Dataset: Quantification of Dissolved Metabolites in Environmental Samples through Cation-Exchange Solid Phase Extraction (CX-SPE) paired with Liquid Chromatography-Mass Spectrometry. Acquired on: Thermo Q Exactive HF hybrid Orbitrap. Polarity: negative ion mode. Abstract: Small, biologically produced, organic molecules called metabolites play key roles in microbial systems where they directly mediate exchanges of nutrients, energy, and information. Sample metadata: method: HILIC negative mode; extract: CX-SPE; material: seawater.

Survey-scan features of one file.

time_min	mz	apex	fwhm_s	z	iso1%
3.16	165.019	5.3e4	75	-	-
3.16	130.057	4.6e4	11	-	-
3.16	194.940	4.2e4	22	-	-
3.16	198.040	4.1e4	11	-	-
3.18	136.862	5.7e4	46	-	-
3.19	134.035	3.6e5	7	-	-
3.19	146.072	2.7e5	7	-	-
3.19	162.067	2.6e5	7	-	-
3.19	96.056	2.3e5	7	-	-
3.19	175.062	2.3e5	7	-	-
3.19	108.056	2.3e5	7	-	-
3.19	116.024	2.1e5	10	-	-
3.19	173.083	2.1e5	8	-	-
3.19	135.067	2.0e5	7	-	-
3.19	89.013	2.0e5	7	-	-
3.19	198.078	1.9e5	8	-	-
3.19	121.040	1.7e5	7	-	-
3.19	149.046	1.6e5	7	-	-
3.19	119.060	1.4e5	9	-	-
3.19	173.046	1.3e5	9	-	-
3.19	183.067	1.3e5	12	-	-
3.19	216.089	1.2e5	9	-	-
3.19	133.040	1.2e5	9	-	-
3.19	225.089	1.2e5	9	-	-
3.19	158.046	1.2e5	10	-	-
3.19	211.074	7.9e4	8	-	-
3.19	230.105	7.2e4	5	-	-
3.19	139.050	7.1e4	17	-	-
3.19	151.051	5.5e4	26	-	-
3.19	170.046	5.3e4	8	-	-
3.19	197.083	5.1e4	40	-	-
3.19	179.057	5.0e4	22	-	-
3.21	110.035	3.3e5	7	-	-
3.21	66.009	2.9e5	7	-	-
3.21	93.045	1.6e5	41	-	-
3.21	134.071	1.6e5	7	-	-
3.21	108.019	1.5e5	7	-	-
3.21	94.029	1.1e5	8	-	-
3.21	126.952	8.1e4	7	-	-
3.21	212.132	7.5e4	117	-	-
3.21	148.113	5.9e4	27	-	-
3.23	152.035	2.7e5	8	-	-
3.23	196.025	2.6e5	10	-	-
3.23	97.040	1.4e5	7	-	-
3.23	138.019	1.0e5	43	-	-
3.23	85.003	7.5e4	11	-	-
3.23	61.027	6.0e4	9	-	-
3.23	137.046	5.0e4	4	-	-
3.24	186.078	3.5e5	7	-	-
3.24	162.078	1.5e5	7	-	-
3.24	202.073	1.3e5	8	-	-
3.24	135.056	1.2e5	16	-	-
3.24	205.073	5.2e4	5	-	-
3.24	170.101	4.1e4	21	-	-
3.26	161.083	1.5e5	9	-	-
3.26	201.078	1.2e5	38	-	-
3.26	146.035	1.1e5	9	-	-
3.26	148.062	1.0e5	22	-	-
3.26	149.083	6.3e4	22	-	-
3.26	151.006	6.1e4	24	-	-
3.26	199.062	5.8e4	13	-	-
3.26	241.085	4.4e4	26	-	-
3.26	117.928	4.1e4	103	-	-
3.28	112.014	1.1e5	12	-	-
3.29	133.991	2.7e5	13	-	-
3.29	326.188	4.5e4	11	-	-
3.31	194.906	7.7e4	9	-	-
3.32	134.009	2.0e5	14	-	-
3.34	115.998	1.8e5	15	-	-
3.34	196.987	1.4e5	11	-	-
3.34	226.018	1.2e5	31	-	-
3.34	99.044	5.3e4	44	-	-
3.35	108.056	1.9e5	5	-	-
3.35	230.030	1.6e5	18	-	-
3.35	121.040	1.5e5	5	-	-
3.35	114.068	8.7e4	14	-	-
3.35	76.987	6.9e4	6	-	-
3.35	138.030	5.7e4	30	-	-
3.37	136.040	1.2e5	11	-	-
3.37	143.034	1.1e5	24	-	-
3.37	167.997	7.0e4	56	-	-
3.37	140.964	4.4e4	35	-	-
3.37	154.050	4.4e4	36	-	-
3.39	88.039	1.2e5	14	-	-
3.39	212.016	6.0e4	16	-	-
3.39	286.913	4.9e4	21	-	-
3.39	207.050	4.2e4	14	-	-
3.40	115.039	1.1e5	13	-	-
3.40	179.046	7.7e4	9	-	-
3.42	162.067	2.3e5	15	-	-
3.43	202.073	1.4e5	24	-	-
3.43	61.017	9.7e4	11	-	-
3.43	200.057	7.3e4	18	-	-
3.43	155.985	6.3e4	24	-	-
3.43	152.071	5.9e4	36	-	-
3.43	73.969	4.7e4	11	-	-
3.45	61.002	1.9e5	13	-	-
3.45	160.991	9.1e4	15	-	-
3.45	158.072	8.4e4	24	-	-
3.45	61.027	7.7e4	25	-	-
3.45	176.082	6.5e4	7	-	-
3.45	147.030	6.0e4	30	-	-
3.45	227.174	5.9e4	28	-	-
3.45	221.154	5.8e4	12	-	-
3.45	229.145	4.9e4	32	-	-
3.45	189.089	4.5e4	5	-	-
3.46	181.991	2.3e5	17	-	-
3.46	130.991	2.1e5	10	-	-
3.46	141.091	8.7e4	15	-	-
3.46	172.070	4.9e4	30	-	-
3.46	182.046	4.9e4	30	-	-
3.48	168.030	1.5e5	9	-	-
3.48	110.071	7.6e4	41	-	-
3.48	127.039	7.5e4	39	-	-
3.48	243.100	5.7e4	9	-	-
3.50	122.035	3.6e5	11	-	-
3.50	66.009	3.6e5	4	-	-
3.50	95.024	3.4e5	7	-	-
3.50	90.009	3.3e5	11	-	-
3.50	214.018	2.6e5	21	-	-
3.50	93.008	2.4e5	7	-	-
3.50	134.071	2.3e5	5	-	-
3.50	67.029	2.2e5	4	-	-
3.50	116.024	2.1e5	11	-	-
3.50	108.019	2.0e5	4	-	-
3.50	161.046	1.4e5	15	-	-
3.50	160.062	1.3e5	7	-	-
3.50	76.987	9.1e4	12	-	-
3.50	188.093	8.9e4	11	-	-
3.50	151.062	8.8e4	6	-	-
3.50	164.046	7.5e4	5	-	-
3.50	76.003	7.3e4	8	-	-
3.50	84.027	7.3e4	8	-	-
3.50	170.046	7.0e4	12	-	-
3.50	378.146	7.0e4	109	-	-
3.50	94.004	5.9e4	13	-	-
3.50	147.019	5.1e4	35	-	-
3.50	100.003	5.0e4	30	-	-
3.50	108.044	4.8e4	7	-	-
3.50	178.062	4.8e4	15	-	-
3.50	255.100	4.4e4	24	-	-
3.50	205.073	4.2e4	13	-	-
3.51	137.035	3.0e5	42	-	-
3.51	165.981	8.5e4	12	-	-
3.51	166.014	8.5e4	8	-	-
3.51	137.990	6.6e4	13	-	-
3.51	199.062	6.4e4	16	-	-
3.51	310.957	5.2e4	12	-	-
3.51	241.218	4.9e4	55	-	-
3.51	158.973	4.5e4	12	-	-
3.51	170.082	4.1e4	22	-	-
3.53	138.995	5.3e4	13	-	-
3.53	196.012	5.0e4	7	-	-
3.54	115.039	2.1e5	54	-	-
3.54	142.040	9.8e4	14	-	-
3.54	174.067	9.5e4	34	-	-
3.54	128.941	7.1e4	8	-	-
3.54	170.072	6.7e4	13	-	-
3.54	131.061	5.7e4	19	-	-
3.57	163.006	6.7e4	18	-	-
3.59	142.014	2.2e5	13	-	-
3.60	204.089	9.5e4	38	-	-
3.60	135.030	8.6e4	26	-	-
3.60	229.084	5.3e4	25	-	-
3.60	189.089	5.0e4	6	-	-
3.62	145.086	5.4e4	21	-	-
3.62	328.156	5.3e4	28	-	-
3.64	87.019	2.2e5	10	-	-
3.64	226.108	1.2e5	118	-	-
3.64	147.999	7.0e4	7	-	-
3.64	131.009	5.8e4	11	-	-
3.64	104.993	5.6e4	7	-	-
3.67	115.075	1.6e5	16	-	-
3.67	141.074	8.0e4	14	-	-
3.67	156.996	7.8e4	38	-	-
3.67	212.017	6.6e4	70	-	-
3.67	187.073	5.4e4	27	-	-
3.67	199.098	4.8e4	116	-	-
3.67	124.039	4.4e4	19	-	-
3.67	158.020	4.1e4	15	-	-
3.68	154.014	9.1e4	16	-	-
3.70	230.013	1.5e5	12	-	-
3.70	189.981	1.1e5	8	-	-
3.70	171.041	7.0e4	12	-	-
3.70	221.082	6.0e4	33	-	-
3.70	178.050	5.5e4	23	-	-
3.71	246.008	3.0e5	8	-	-
3.71	215.002	2.9e5	15	-	-
3.73	61.116	2.0e5	12	-	-
3.73	317.009	7.5e4	15	-	-
3.74	202.978	1.8e5	11	-	-
3.74	167.053	1.4e5	33	-	-
3.74	155.071	1.0e5	5	-	-
3.74	204.975	7.3e4	8	-	-
3.74	211.276	6.1e4	9	-	-
3.74	212.878	5.7e4	20	-	-
3.74	134.972	5.5e4	22	-	-
3.76	61.996	3.5e5	15	-	-
3.76	123.067	1.4e5	11	-	-
3.76	96.008	9.1e4	77	-	-
